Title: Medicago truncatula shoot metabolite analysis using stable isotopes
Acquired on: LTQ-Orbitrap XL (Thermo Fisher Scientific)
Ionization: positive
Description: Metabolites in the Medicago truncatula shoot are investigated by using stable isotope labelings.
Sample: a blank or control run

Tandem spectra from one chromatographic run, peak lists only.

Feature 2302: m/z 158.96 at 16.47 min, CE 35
mz | 90.97 | 97.01 | 97.97 | 106.95 | 114.00 | 114.95 | 116.13 | 116.97 | 118.00 | 129.04 | 137.62 | 141.05 | 146.45 | 147.38
INTENSITY | 9 | 37 | 2 | 57 | 4 | 7 | 5 | 100 | 6 | 3 | 7 | 5 | 7 | 2

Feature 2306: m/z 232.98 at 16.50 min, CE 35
mz | 153.11 | 171.26 | 174.15 | 175.23 | 177.11 | 187.10 | 188.93 | 191.90 | 194.94 | 209.89 | 214.41 | 215.29 | 217.26 | 218.07
INTENSITY | 7 | 3 | 13 | 3 | 3 | 6 | 3 | 100 | 6 | 34 | 2 | 8 | 3 | 15

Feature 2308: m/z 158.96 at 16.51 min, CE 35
mz | 90.97 | 96.99 | 97.93 | 106.93 | 114.06 | 115.00 | 116.00 | 116.92 | 117.92 | 128.83 | 137.46 | 138.24 | 141.06 | 146.43
INTENSITY | 11 | 38 | 3 | 57 | 4 | 7 | 3 | 100 | 5 | 3 | 7 | 3 | 5 | 8

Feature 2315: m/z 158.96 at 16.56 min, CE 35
mz | 77.00 | 91.01 | 96.86 | 106.96 | 112.99 | 114.08 | 114.91 | 116.91 | 117.92 | 128.99 | 131.07 | 137.97 | 141.10 | 146.80
INTENSITY | 4 | 21 | 100 | 6 | 6 | 3 | 20 | 10 | 12 | 8 | 4 | 4 | 4 | 3

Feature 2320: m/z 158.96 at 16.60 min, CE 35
mz | 91.00 | 97.05 | 106.96 | 114.00 | 114.98 | 116.15 | 116.98 | 117.94 | 128.91 | 137.66 | 138.69 | 140.13 | 141.04 | 146.53
INTENSITY | 10 | 39 | 56 | 3 | 8 | 5 | 100 | 6 | 4 | 7 | 3 | 2 | 5 | 7

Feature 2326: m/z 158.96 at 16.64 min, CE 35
mz | 91.02 | 96.92 | 107.03 | 114.07 | 114.93 | 116.24 | 116.89 | 118.00 | 129.00 | 137.41 | 138.28 | 140.09 | 141.05 | 146.37
INTENSITY | 11 | 37 | 56 | 3 | 6 | 8 | 100 | 5 | 4 | 8 | 3 | 2 | 5 | 7

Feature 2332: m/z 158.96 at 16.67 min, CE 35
mz | 90.93 | 96.92 | 97.94 | 106.93 | 114.00 | 114.92 | 116.28 | 116.91 | 117.91 | 137.57 | 140.09 | 141.11 | 146.41 | 147.20
INTENSITY | 9 | 40 | 2 | 53 | 4 | 7 | 6 | 100 | 5 | 10 | 2 | 5 | 8 | 3

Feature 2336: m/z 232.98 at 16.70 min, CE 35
mz | 153.09 | 171.32 | 173.59 | 174.22 | 175.23 | 177.09 | 187.09 | 191.87 | 195.02 | 209.82 | 214.22 | 215.12 | 217.27 | 218.01
INTENSITY | 9 | 4 | 2 | 13 | 4 | 5 | 4 | 100 | 6 | 34 | 1 | 8 | 3 | 14

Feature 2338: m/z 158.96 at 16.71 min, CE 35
mz | 90.94 | 96.99 | 106.94 | 114.03 | 115.03 | 116.05 | 116.96 | 117.97 | 128.97 | 137.49 | 138.28 | 139.92 | 141.05 | 146.51
INTENSITY | 10 | 38 | 58 | 3 | 7 | 3 | 100 | 5 | 3 | 7 | 4 | 2 | 3 | 7

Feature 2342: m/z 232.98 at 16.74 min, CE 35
mz | 153.07 | 171.11 | 174.24 | 175.18 | 177.03 | 187.08 | 189.11 | 191.42 | 192.03 | 195.01 | 209.90 | 214.43 | 215.14 | 218.09
INTENSITY | 9 | 3 | 16 | 6 | 4 | 5 | 3 | 11 | 100 | 6 | 33 | 2 | 9 | 15

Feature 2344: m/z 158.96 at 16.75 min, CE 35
mz | 90.97 | 96.93 | 106.94 | 113.99 | 114.99 | 116.89 | 118.00 | 128.90 | 137.57 | 140.18 | 141.13 | 146.52 | 147.54 | 155.33
INTENSITY | 8 | 37 | 50 | 3 | 7 | 100 | 6 | 4 | 7 | 2 | 4 | 7 | 3 | 2

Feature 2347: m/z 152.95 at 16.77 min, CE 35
mz | 93.07 | 95.11 | 97.08 | 107.12 | 109.14 | 111.05 | 112.08 | 125.02 | 125.87 | 129.89 | 132.33 | 134.16 | 135.07 | 143.66
INTENSITY | 21 | 33 | 10 | 12 | 54 | 36 | 92 | 40 | 14 | 10 | 13 | 13 | 100 | 7

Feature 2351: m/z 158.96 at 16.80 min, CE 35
mz | 77.06 | 90.99 | 96.88 | 106.98 | 112.93 | 114.12 | 115.01 | 116.99 | 118.01 | 128.99 | 131.06 | 137.97 | 141.09 | 146.85
INTENSITY | 4 | 19 | 100 | 5 | 5 | 3 | 20 | 10 | 15 | 9 | 5 | 5 | 3 | 4

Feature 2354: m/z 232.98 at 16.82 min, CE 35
mz | 153.04 | 171.28 | 174.14 | 175.16 | 176.87 | 187.05 | 189.08 | 191.89 | 195.02 | 205.22 | 209.79 | 214.36 | 215.12 | 217.96
INTENSITY | 7 | 3 | 17 | 5 | 7 | 7 | 3 | 100 | 6 | 2 | 31 | 2 | 10 | 15

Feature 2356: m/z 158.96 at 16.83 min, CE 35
mz | 90.91 | 96.93 | 106.91 | 114.13 | 114.98 | 116.18 | 116.97 | 117.94 | 129.01 | 137.49 | 138.40 | 141.08 | 146.39 | 147.18
INTENSITY | 8 | 36 | 53 | 3 | 7 | 5 | 100 | 6 | 4 | 4 | 4 | 4 | 5 | 4

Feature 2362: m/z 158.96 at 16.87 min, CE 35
mz | 91.00 | 96.91 | 97.97 | 106.95 | 112.90 | 114.93 | 116.00 | 116.95 | 118.04 | 128.97 | 137.52 | 138.60 | 141.05 | 146.48
INTENSITY | 8 | 35 | 3 | 55 | 3 | 8 | 3 | 100 | 5 | 3 | 8 | 2 | 5 | 7

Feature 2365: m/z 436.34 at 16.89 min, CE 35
mz | 149.06 | 149.90 | 168.00 | 250.98 | 260.78 | 279.96 | 348.92 | 351.74 | 390.46 | 391.56 | 392.20 | 395.35 | 418.89 | 419.85
INTENSITY | 2 | 3 | 3 | 2 | 2 | 2 | 2 | 7 | 3 | 68 | 100 | 2 | 4 | 3

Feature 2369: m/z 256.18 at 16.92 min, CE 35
mz | 200.21 | 214.35 | 215.07 | 227.17 | 228.19 | 232.71 | 235.69 | 238.10 | 239.15 | 241.14 | 244.38 | 256.20
INTENSITY | 1 | 4 | 23 | 2 | 3 | 3 | 1 | 4 | 100 | 6 | 3 | 5

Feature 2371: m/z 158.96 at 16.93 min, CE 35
mz | 76.93 | 90.99 | 96.99 | 106.93 | 113.00 | 115.03 | 116.96 | 117.90 | 128.93 | 131.00 | 138.14 | 140.86 | 146.80 | 147.54
INTENSITY | 4 | 23 | 100 | 5 | 8 | 19 | 7 | 14 | 11 | 6 | 5 | 4 | 4 | 3

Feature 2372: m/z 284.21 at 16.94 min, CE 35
mz | 239.20 | 241.22 | 242.16 | 243.07 | 255.23 | 256.26 | 266.21 | 269.26
INTENSITY | 100 | 1 | 1 | 1 | 2 | 2 | 2 | 1

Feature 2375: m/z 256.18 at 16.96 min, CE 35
mz | 214.28 | 215.05 | 227.35 | 232.95 | 239.12 | 241.20 | 256.21
INTENSITY | 2 | 8 | 1 | 2 | 100 | 3 | 2

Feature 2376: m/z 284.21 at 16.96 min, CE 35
mz | 239.17 | 242.24 | 255.28 | 266.29
INTENSITY | 100 | 1 | 1 | 2

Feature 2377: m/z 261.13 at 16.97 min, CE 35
mz | 107.85 | 149.21 | 179.27 | 215.13 | 217.17 | 219.42 | 220.06 | 232.23 | 233.28 | 243.08 | 244.06 | 246.23 | 247.26 | 261.05
INTENSITY | 21 | 23 | 36 | 47 | 26 | 50 | 90 | 42 | 29 | 100 | 38 | 59 | 93 | 82

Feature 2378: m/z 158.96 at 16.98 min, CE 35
mz | 76.97 | 90.97 | 96.91 | 106.89 | 112.89 | 114.00 | 114.95 | 116.90 | 117.97 | 128.92 | 131.18 | 138.13 | 141.06 | 147.11
INTENSITY | 4 | 22 | 100 | 6 | 5 | 4 | 22 | 10 | 15 | 10 | 3 | 5 | 4 | 7

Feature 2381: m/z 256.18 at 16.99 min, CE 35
mz | 214.27 | 215.00 | 227.29 | 228.20 | 232.85 | 235.63 | 238.26 | 239.24 | 240.61 | 241.25 | 244.22 | 256.27
INTENSITY | 1 | 11 | 2 | 1 | 2 | 1 | 3 | 100 | 1 | 2 | 1 | 2

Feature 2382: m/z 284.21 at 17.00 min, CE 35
mz | 239.16 | 242.37 | 255.17 | 266.28 | 269.26
INTENSITY | 100 | 1 | 1 | 2 | 1

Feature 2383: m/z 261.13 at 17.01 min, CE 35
mz | 179.14 | 201.25 | 215.26 | 217.24 | 219.22 | 220.14 | 232.36 | 233.28 | 237.77 | 243.08 | 244.19 | 246.09 | 247.18 | 261.25
INTENSITY | 18 | 17 | 54 | 16 | 25 | 72 | 18 | 35 | 15 | 100 | 19 | 66 | 60 | 36

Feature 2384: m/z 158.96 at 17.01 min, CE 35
mz | 76.99 | 90.90 | 96.98 | 106.91 | 112.91 | 114.24 | 115.02 | 116.93 | 117.93 | 128.99 | 131.07 | 138.07 | 141.10 | 147.06
INTENSITY | 3 | 19 | 100 | 5 | 6 | 5 | 18 | 11 | 14 | 9 | 4 | 4 | 5 | 6

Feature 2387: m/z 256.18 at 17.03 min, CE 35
mz | 130.19 | 211.06 | 213.33 | 214.39 | 215.06 | 227.22 | 228.20 | 232.82 | 235.53 | 238.34 | 239.20 | 241.21 | 244.33 | 256.15
INTENSITY | 2 | 1 | 2 | 4 | 17 | 3 | 4 | 3 | 2 | 9 | 100 | 7 | 4 | 3

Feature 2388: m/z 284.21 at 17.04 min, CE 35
mz | 212.34 | 227.22 | 239.20 | 240.19 | 241.27 | 242.25 | 243.07 | 255.24 | 256.31 | 266.26 | 267.18 | 268.35 | 269.28 | 284.37
INTENSITY | 1 | 1 | 100 | 1 | 2 | 2 | 2 | 4 | 1 | 3 | 1 | 1 | 3 | 1

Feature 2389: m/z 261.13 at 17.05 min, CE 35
mz | 179.14 | 203.37 | 215.16 | 216.69 | 219.26 | 220.09 | 226.28 | 233.15 | 237.66 | 243.16 | 244.23 | 246.19 | 247.23 | 261.28
INTENSITY | 19 | 14 | 46 | 18 | 37 | 100 | 29 | 43 | 20 | 87 | 29 | 76 | 56 | 20

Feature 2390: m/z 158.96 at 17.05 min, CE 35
mz | 76.91 | 90.89 | 96.87 | 100.92 | 106.95 | 112.88 | 114.08 | 114.95 | 116.91 | 117.97 | 128.97 | 131.05 | 137.83 | 146.90
INTENSITY | 4 | 18 | 100 | 2 | 5 | 4 | 2 | 18 | 8 | 12 | 10 | 3 | 4 | 5

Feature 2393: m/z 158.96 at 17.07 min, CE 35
mz | 76.97 | 91.00 | 96.92 | 106.96 | 112.93 | 114.05 | 114.97 | 116.97 | 117.95 | 128.89 | 131.03 | 138.00 | 140.97 | 146.92
INTENSITY | 3 | 12 | 100 | 5 | 4 | 2 | 20 | 6 | 11 | 7 | 2 | 4 | 3 | 4

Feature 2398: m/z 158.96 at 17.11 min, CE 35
mz | 91.03 | 96.98 | 97.91 | 106.95 | 114.10 | 115.03 | 116.09 | 116.93 | 118.00 | 128.89 | 137.63 | 141.10 | 146.50 | 155.22
INTENSITY | 9 | 45 | 2 | 55 | 3 | 8 | 4 | 100 | 6 | 3 | 9 | 3 | 9 | 4

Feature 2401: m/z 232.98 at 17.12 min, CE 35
mz | 153.04 | 171.13 | 174.19 | 175.19 | 176.94 | 187.04 | 189.09 | 191.87 | 194.99 | 204.96 | 209.91 | 215.19 | 217.23 | 218.10
INTENSITY | 6 | 3 | 11 | 3 | 6 | 3 | 2 | 100 | 5 | 3 | 29 | 6 | 2 | 12

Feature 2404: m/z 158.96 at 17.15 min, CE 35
mz | 90.99 | 96.93 | 106.94 | 113.97 | 114.98 | 116.88 | 117.92 | 128.89 | 137.44 | 138.22 | 141.02 | 146.47 | 147.33 | 155.37
INTENSITY | 9 | 38 | 53 | 3 | 8 | 100 | 5 | 3 | 6 | 4 | 5 | 7 | 3 | 2

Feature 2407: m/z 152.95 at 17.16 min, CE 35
mz | 93.08 | 95.08 | 96.95 | 107.14 | 109.12 | 111.01 | 111.95 | 125.03 | 126.09 | 130.03 | 132.78 | 133.98 | 135.04 | 141.17
INTENSITY | 22 | 28 | 10 | 20 | 31 | 35 | 76 | 32 | 14 | 7 | 9 | 9 | 100 | 8

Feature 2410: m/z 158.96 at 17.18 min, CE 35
mz | 90.98 | 96.92 | 98.02 | 106.96 | 114.00 | 114.94 | 116.91 | 117.93 | 129.02 | 137.60 | 140.15 | 141.04 | 146.46 | 147.44
INTENSITY | 7 | 35 | 2 | 49 | 2 | 7 | 100 | 5 | 4 | 7 | 2 | 4 | 7 | 2

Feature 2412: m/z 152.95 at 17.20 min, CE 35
mz | 93.08 | 95.02 | 97.09 | 107.07 | 109.01 | 110.17 | 111.01 | 111.97 | 124.52 | 125.21 | 126.04 | 134.26 | 135.05 | 140.81
INTENSITY | 17 | 41 | 15 | 21 | 39 | 8 | 43 | 98 | 16 | 37 | 15 | 11 | 100 | 16

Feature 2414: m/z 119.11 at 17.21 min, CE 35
mz | 60.03 | 68.97 | 71.07 | 87.89 | 89.13 | 91.11 | 98.40 | 101.09 | 105.62 | 107.45 | 109.95 | 113.13 | 116.56 | 119.04
INTENSITY | 24 | 94 | 4 | 5 | 6 | 48 | 100 | 12 | 4 | 66 | 47 | 6 | 12 | 21

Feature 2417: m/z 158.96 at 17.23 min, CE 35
mz | 77.01 | 91.01 | 96.89 | 106.91 | 108.02 | 112.95 | 115.02 | 116.92 | 117.92 | 128.91 | 131.00 | 138.12 | 141.08 | 147.18
INTENSITY | 4 | 22 | 100 | 5 | 3 | 5 | 19 | 10 | 12 | 10 | 4 | 5 | 4 | 6

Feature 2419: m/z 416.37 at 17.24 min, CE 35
mz | 218.16 | 259.17 | 287.44 | 347.78 | 357.09 | 370.00 | 371.15 | 372.02 | 374.61 | 387.54 | 393.86 | 397.88 | 399.02 | 403.04
INTENSITY | 7 | 10 | 5 | 6 | 7 | 36 | 100 | 8 | 5 | 5 | 5 | 26 | 7 | 5

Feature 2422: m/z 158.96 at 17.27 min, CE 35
mz | 90.97 | 97.00 | 97.96 | 106.91 | 114.04 | 114.96 | 116.04 | 116.95 | 117.92 | 128.87 | 137.66 | 141.08 | 146.46 | 147.30
INTENSITY | 9 | 33 | 2 | 54 | 3 | 7 | 4 | 100 | 5 | 3 | 8 | 3 | 5 | 2

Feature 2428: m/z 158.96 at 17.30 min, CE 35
mz | 76.99 | 90.94 | 96.93 | 98.03 | 107.02 | 114.05 | 115.01 | 116.02 | 117.00 | 117.93 | 128.95 | 137.67 | 141.02 | 146.41
INTENSITY | 2 | 10 | 35 | 2 | 54 | 3 | 7 | 3 | 100 | 6 | 4 | 9 | 4 | 6

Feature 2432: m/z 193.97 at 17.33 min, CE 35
mz | 58.09 | 100.05 | 113.14 | 130.98 | 135.08 | 150.07 | 152.90 | 162.12 | 165.13 | 166.24 | 170.75 | 175.52 | 176.16 | 182.30
INTENSITY | 5 | 1 | 2 | 2 | 32 | 3 | 100 | 4 | 2 | 4 | 2 | 3 | 9 | 2

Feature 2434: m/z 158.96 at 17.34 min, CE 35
mz | 90.99 | 96.99 | 106.92 | 112.93 | 115.01 | 116.06 | 116.94 | 117.96 | 129.02 | 137.49 | 138.21 | 141.04 | 146.49 | 147.60
INTENSITY | 9 | 35 | 56 | 2 | 7 | 4 | 100 | 5 | 4 | 5 | 4 | 3 | 8 | 2

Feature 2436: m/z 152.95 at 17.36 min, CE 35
mz | 83.15 | 93.08 | 95.04 | 97.05 | 107.08 | 109.10 | 111.12 | 112.04 | 124.99 | 125.95 | 129.95 | 134.02 | 135.15 | 140.90
INTENSITY | 8 | 16 | 43 | 16 | 23 | 44 | 57 | 88 | 40 | 18 | 11 | 11 | 100 | 10

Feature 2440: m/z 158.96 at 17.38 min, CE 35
mz | 91.03 | 97.01 | 106.90 | 112.95 | 114.03 | 115.07 | 116.91 | 117.88 | 128.90 | 137.65 | 141.05 | 146.50 | 147.51 | 155.53
INTENSITY | 8 | 34 | 56 | 2 | 4 | 8 | 100 | 5 | 4 | 7 | 3 | 7 | 2 | 2

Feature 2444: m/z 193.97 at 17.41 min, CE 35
mz | 58.01 | 113.03 | 135.01 | 151.11 | 152.94 | 161.05 | 162.11 | 166.11 | 170.84 | 174.25 | 175.16 | 176.18 | 177.16 | 193.91
INTENSITY | 5 | 2 | 29 | 2 | 100 | 2 | 4 | 3 | 3 | 2 | 2 | 9 | 2 | 3

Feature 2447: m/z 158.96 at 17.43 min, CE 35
mz | 77.01 | 90.99 | 96.91 | 106.97 | 113.00 | 114.26 | 114.97 | 116.91 | 117.95 | 128.99 | 131.09 | 138.18 | 141.03 | 147.29
INTENSITY | 4 | 24 | 100 | 6 | 7 | 5 | 22 | 11 | 13 | 10 | 4 | 7 | 5 | 6

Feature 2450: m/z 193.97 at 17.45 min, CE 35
mz | 57.92 | 100.00 | 113.00 | 135.01 | 137.28 | 150.05 | 152.93 | 161.05 | 162.24 | 165.15 | 166.15 | 170.84 | 175.14 | 176.10
INTENSITY | 5 | 2 | 3 | 26 | 1 | 1 | 100 | 1 | 3 | 3 | 4 | 3 | 4 | 8

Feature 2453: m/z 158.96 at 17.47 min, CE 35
mz | 72.01 | 76.98 | 90.96 | 96.93 | 106.93 | 112.98 | 115.02 | 116.97 | 118.05 | 128.94 | 131.12 | 138.08 | 141.04 | 146.86
INTENSITY | 3 | 5 | 23 | 100 | 6 | 7 | 19 | 9 | 15 | 12 | 4 | 7 | 5 | 5

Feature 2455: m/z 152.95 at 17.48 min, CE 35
mz | 93.07 | 94.99 | 97.07 | 107.16 | 108.98 | 110.23 | 111.03 | 112.02 | 124.20 | 125.07 | 126.04 | 132.00 | 135.05 | 141.31
INTENSITY | 12 | 37 | 11 | 15 | 39 | 7 | 45 | 87 | 9 | 32 | 18 | 11 | 100 | 12

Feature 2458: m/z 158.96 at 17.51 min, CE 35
mz | 90.98 | 96.99 | 98.04 | 107.01 | 113.98 | 114.97 | 116.94 | 117.93 | 129.00 | 130.95 | 137.60 | 141.10 | 146.56 | 155.32
INTENSITY | 7 | 35 | 2 | 51 | 2 | 8 | 100 | 4 | 3 | 2 | 10 | 4 | 7 | 2

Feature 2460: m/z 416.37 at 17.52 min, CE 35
mz | 272.44 | 302.59 | 329.50 | 353.19 | 358.55 | 370.55 | 371.19 | 375.23 | 387.85 | 389.32 | 392.73 | 396.41 | 397.90 | 407.90
INTENSITY | 6 | 7 | 8 | 29 | 8 | 55 | 100 | 22 | 26 | 5 | 12 | 7 | 17 | 9

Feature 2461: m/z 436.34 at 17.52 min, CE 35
mz | 260.22 | 261.42 | 278.79 | 279.83 | 335.07 | 339.31 | 390.90 | 392.09 | 393.33 | 396.04 | 408.77 | 413.06 | 419.09 | 419.73
INTENSITY | 1 | 2 | 1 | 1 | 4 | 1 | 18 | 100 | 2 | 2 | 2 | 1 | 4 | 2

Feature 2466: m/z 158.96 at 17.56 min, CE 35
mz | 76.95 | 90.98 | 96.91 | 107.06 | 113.00 | 114.26 | 114.94 | 117.02 | 118.01 | 128.98 | 131.12 | 138.15 | 141.15 | 146.83
INTENSITY | 4 | 20 | 100 | 7 | 7 | 4 | 21 | 9 | 14 | 11 | 3 | 4 | 4 | 3

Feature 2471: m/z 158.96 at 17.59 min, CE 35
mz | 76.95 | 91.03 | 96.91 | 107.03 | 113.01 | 114.03 | 114.94 | 116.91 | 117.98 | 128.90 | 131.07 | 137.93 | 141.08 | 147.14
INTENSITY | 5 | 21 | 100 | 7 | 5 | 4 | 19 | 11 | 16 | 9 | 4 | 4 | 4 | 5

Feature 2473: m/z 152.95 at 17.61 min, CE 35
mz | 81.02 | 93.11 | 95.07 | 97.09 | 107.08 | 109.08 | 111.01 | 111.95 | 125.09 | 126.00 | 129.97 | 132.17 | 135.06 | 141.41
INTENSITY | 9 | 25 | 28 | 11 | 19 | 36 | 34 | 78 | 43 | 20 | 12 | 11 | 100 | 10

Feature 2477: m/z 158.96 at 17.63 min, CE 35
mz | 76.99 | 90.95 | 96.86 | 106.94 | 113.01 | 113.98 | 114.98 | 116.98 | 118.00 | 129.03 | 131.07 | 137.99 | 141.05 | 146.98
INTENSITY | 4 | 19 | 100 | 6 | 5 | 3 | 20 | 10 | 12 | 11 | 4 | 5 | 4 | 5

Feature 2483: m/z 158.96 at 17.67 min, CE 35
mz | 76.97 | 90.98 | 96.87 | 106.93 | 107.99 | 112.93 | 114.03 | 114.90 | 117.03 | 117.98 | 129.00 | 138.22 | 141.05 | 147.06
INTENSITY | 3 | 19 | 100 | 7 | 3 | 5 | 3 | 20 | 11 | 13 | 8 | 6 | 4 | 5

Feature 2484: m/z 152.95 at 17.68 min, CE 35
mz | 93.06 | 94.96 | 96.92 | 107.03 | 109.06 | 111.00 | 111.90 | 124.48 | 125.18 | 126.07 | 132.34 | 134.43 | 135.18 | 141.04
INTENSITY | 23 | 39 | 21 | 18 | 48 | 34 | 96 | 12 | 40 | 19 | 16 | 19 | 100 | 14

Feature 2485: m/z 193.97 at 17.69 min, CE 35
mz | 58.06 | 134.99 | 149.99 | 152.08 | 152.89 | 162.10 | 165.19 | 166.14 | 170.87 | 173.05 | 175.23 | 176.09 | 178.85 | 184.94
INTENSITY | 6 | 29 | 1 | 4 | 100 | 6 | 3 | 6 | 5 | 2 | 5 | 10 | 2 | 2

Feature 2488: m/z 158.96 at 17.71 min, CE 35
mz | 91.01 | 96.91 | 97.95 | 106.99 | 114.94 | 116.03 | 116.95 | 117.90 | 129.03 | 137.59 | 141.02 | 146.52 | 147.47 | 155.33
INTENSITY | 7 | 48 | 3 | 52 | 9 | 4 | 100 | 6 | 4 | 10 | 3 | 10 | 3 | 4

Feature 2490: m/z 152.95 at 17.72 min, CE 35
mz | 93.11 | 95.06 | 97.11 | 107.10 | 109.15 | 111.02 | 111.97 | 125.06 | 126.06 | 134.08 | 135.12 | 136.13 | 140.94 | 143.59
INTENSITY | 16 | 35 | 10 | 22 | 34 | 32 | 100 | 37 | 22 | 9 | 98 | 8 | 15 | 12

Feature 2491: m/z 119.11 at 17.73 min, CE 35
mz | 60.03 | 69.04 | 73.15 | 78.10 | 86.96 | 91.03 | 98.45 | 100.51 | 101.17 | 107.18 | 107.98 | 110.00 | 116.17 | 119.06
INTENSITY | 50 | 80 | 4 | 5 | 14 | 39 | 100 | 7 | 6 | 69 | 5 | 59 | 16 | 29

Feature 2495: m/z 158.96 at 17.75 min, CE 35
mz | 76.98 | 90.96 | 96.96 | 100.93 | 107.05 | 108.05 | 113.00 | 114.99 | 117.06 | 117.99 | 128.99 | 131.06 | 138.04 | 141.04
INTENSITY | 5 | 22 | 100 | 4 | 6 | 3 | 5 | 20 | 7 | 14 | 9 | 4 | 4 | 3

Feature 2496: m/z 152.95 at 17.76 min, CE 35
mz | 93.08 | 95.06 | 97.06 | 106.98 | 108.98 | 110.45 | 111.13 | 111.98 | 124.99 | 126.01 | 132.35 | 134.08 | 135.07 | 141.00
INTENSITY | 24 | 45 | 20 | 27 | 45 | 10 | 44 | 97 | 34 | 19 | 13 | 13 | 100 | 11

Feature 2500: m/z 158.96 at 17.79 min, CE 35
mz | 91.03 | 96.91 | 107.05 | 113.96 | 114.92 | 116.04 | 116.94 | 117.96 | 129.04 | 137.64 | 138.75 | 141.01 | 146.42 | 147.21
INTENSITY | 9 | 31 | 52 | 3 | 7 | 4 | 100 | 5 | 3 | 7 | 2 | 4 | 7 | 3

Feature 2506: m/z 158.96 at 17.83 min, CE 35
mz | 91.04 | 96.90 | 106.93 | 113.96 | 114.93 | 115.88 | 116.95 | 117.96 | 129.02 | 137.48 | 138.28 | 141.07 | 146.42 | 155.44
INTENSITY | 9 | 44 | 54 | 3 | 10 | 3 | 100 | 6 | 3 | 8 | 5 | 4 | 7 | 4

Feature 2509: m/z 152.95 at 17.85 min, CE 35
mz | 80.98 | 93.03 | 94.96 | 106.97 | 109.01 | 111.13 | 112.07 | 125.06 | 126.04 | 129.92 | 132.71 | 135.07 | 141.38 | 143.57
INTENSITY | 8 | 21 | 49 | 19 | 52 | 52 | 89 | 33 | 22 | 10 | 9 | 100 | 14 | 11

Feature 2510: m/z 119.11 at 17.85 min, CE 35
mz | 55.02 | 59.97 | 68.99 | 73.11 | 76.90 | 90.98 | 98.43 | 99.19 | 100.97 | 106.43 | 107.35 | 110.03 | 116.42 | 118.98
INTENSITY | 3 | 19 | 51 | 2 | 3 | 33 | 100 | 6 | 5 | 8 | 50 | 51 | 6 | 18

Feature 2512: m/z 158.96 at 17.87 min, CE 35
mz | 90.98 | 96.92 | 97.96 | 107.01 | 113.96 | 114.92 | 116.22 | 116.94 | 117.92 | 129.05 | 137.60 | 141.07 | 146.44 | 155.26
INTENSITY | 7 | 63 | 3 | 54 | 3 | 12 | 5 | 100 | 8 | 4 | 14 | 4 | 14 | 5

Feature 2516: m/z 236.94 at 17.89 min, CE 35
mz | 86.12 | 87.18 | 179.19 | 180.25 | 191.20 | 194.13 | 195.85 | 208.16 | 209.24 | 213.90 | 218.98 | 221.18 | 222.27 | 236.99
INTENSITY | 17 | 9 | 4 | 4 | 3 | 5 | 55 | 4 | 4 | 17 | 100 | 11 | 7 | 23

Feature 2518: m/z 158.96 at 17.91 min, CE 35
mz | 90.91 | 96.99 | 97.94 | 106.93 | 114.04 | 115.01 | 116.89 | 117.98 | 129.01 | 137.60 | 139.99 | 141.05 | 146.52 | 155.39
INTENSITY | 8 | 44 | 3 | 48 | 3 | 9 | 100 | 6 | 3 | 11 | 2 | 4 | 12 | 3

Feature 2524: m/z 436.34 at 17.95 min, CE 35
mz | 149.07 | 391.07 | 392.09
INTENSITY | 1 | 100 | 21

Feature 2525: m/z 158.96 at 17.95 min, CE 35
mz | 76.95 | 91.00 | 96.91 | 107.03 | 112.97 | 114.10 | 114.97 | 116.93 | 117.99 | 128.93 | 130.95 | 137.93 | 141.10 | 146.92
INTENSITY | 5 | 27 | 100 | 6 | 5 | 3 | 19 | 8 | 14 | 8 | 5 | 5 | 5 | 7

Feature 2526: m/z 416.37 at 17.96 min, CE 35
mz | 259.20 | 328.13 | 331.05 | 332.07 | 348.09 | 349.04 | 353.11 | 354.17 | 370.42 | 371.17 | 375.06 | 397.88 | 399.08 | 399.98
INTENSITY | 12 | 6 | 6 | 7 | 5 | 6 | 10 | 4 | 44 | 100 | 14 | 16 | 13 | 4

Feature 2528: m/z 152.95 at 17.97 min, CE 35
mz | 81.03 | 93.08 | 95.05 | 97.03 | 107.00 | 109.09 | 111.11 | 112.00 | 125.02 | 125.97 | 134.29 | 135.05 | 140.87 | 141.53
INTENSITY | 10 | 27 | 45 | 10 | 19 | 37 | 50 | 93 | 24 | 15 | 9 | 100 | 12 | 14

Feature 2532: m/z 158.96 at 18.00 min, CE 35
mz | 72.02 | 76.94 | 90.96 | 96.91 | 106.96 | 112.93 | 115.02 | 116.98 | 117.98 | 128.97 | 131.13 | 138.28 | 141.00 | 146.89
INTENSITY | 3 | 5 | 24 | 100 | 7 | 4 | 19 | 9 | 15 | 12 | 3 | 3 | 4 | 4

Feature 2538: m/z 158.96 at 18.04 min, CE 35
mz | 76.94 | 91.02 | 97.00 | 106.94 | 108.05 | 112.97 | 114.79 | 116.96 | 117.99 | 128.97 | 131.13 | 137.94 | 141.11 | 146.85
INTENSITY | 5 | 25 | 100 | 5 | 3 | 6 | 21 | 11 | 15 | 9 | 5 | 3 | 4 | 4

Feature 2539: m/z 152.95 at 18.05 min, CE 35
mz | 81.00 | 93.09 | 95.04 | 96.88 | 107.07 | 109.15 | 110.99 | 111.95 | 125.03 | 125.99 | 132.35 | 135.08 | 141.24 | 144.09
INTENSITY | 8 | 18 | 36 | 8 | 21 | 37 | 44 | 100 | 26 | 21 | 10 | 98 | 14 | 8

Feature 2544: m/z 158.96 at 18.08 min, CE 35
mz | 77.01 | 91.00 | 96.94 | 106.95 | 112.90 | 114.85 | 116.86 | 118.00 | 128.91 | 131.08 | 137.98 | 138.63 | 141.09 | 146.92
INTENSITY | 4 | 22 | 100 | 6 | 5 | 24 | 9 | 16 | 12 | 4 | 6 | 4 | 3 | 4

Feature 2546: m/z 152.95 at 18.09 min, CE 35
mz | 93.06 | 95.06 | 97.05 | 107.05 | 109.04 | 111.03 | 111.99 | 124.39 | 125.04 | 126.03 | 132.70 | 134.02 | 135.14 | 136.03
INTENSITY | 17 | 33 | 17 | 21 | 50 | 44 | 88 | 9 | 34 | 22 | 9 | 8 | 100 | 8

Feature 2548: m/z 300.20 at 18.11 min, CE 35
mz | 283.21 | 284.31
INTENSITY | 100 | 4

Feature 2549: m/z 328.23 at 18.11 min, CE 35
mz | 283.17
INTENSITY | 100

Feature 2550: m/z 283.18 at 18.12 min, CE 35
mz | 88.97 | 133.08 | 134.08 | 135.17 | 151.18 | 177.16 | 195.20 | 211.17 | 221.19 | 239.19 | 240.99 | 247.33 | 255.17 | 265.16
INTENSITY | 56 | 100 | 6 | 2 | 2 | 79 | 20 | 2 | 8 | 17 | 2 | 2 | 2 | 14

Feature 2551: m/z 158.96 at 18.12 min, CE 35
mz | 76.96 | 90.97 | 96.92 | 107.01 | 112.91 | 114.93 | 116.97 | 117.94 | 128.91 | 131.06 | 137.98 | 138.62 | 141.01 | 146.86
INTENSITY | 4 | 21 | 100 | 7 | 5 | 19 | 11 | 14 | 10 | 4 | 3 | 3 | 4 | 4

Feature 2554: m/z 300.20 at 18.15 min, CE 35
mz | 259.03 | 281.21 | 283.22 | 284.23
INTENSITY | 1 | 1 | 100 | 5

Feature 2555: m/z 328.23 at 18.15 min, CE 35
mz | 283.23 | 310.06
INTENSITY | 100 | 1

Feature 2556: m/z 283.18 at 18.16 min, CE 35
mz | 88.99 | 133.02 | 134.10 | 135.18 | 151.17 | 177.05 | 195.24 | 211.23 | 221.09 | 239.15 | 241.07 | 247.18 | 265.15 | 269.32
INTENSITY | 53 | 100 | 9 | 2 | 2 | 72 | 19 | 4 | 10 | 18 | 2 | 2 | 14 | 2
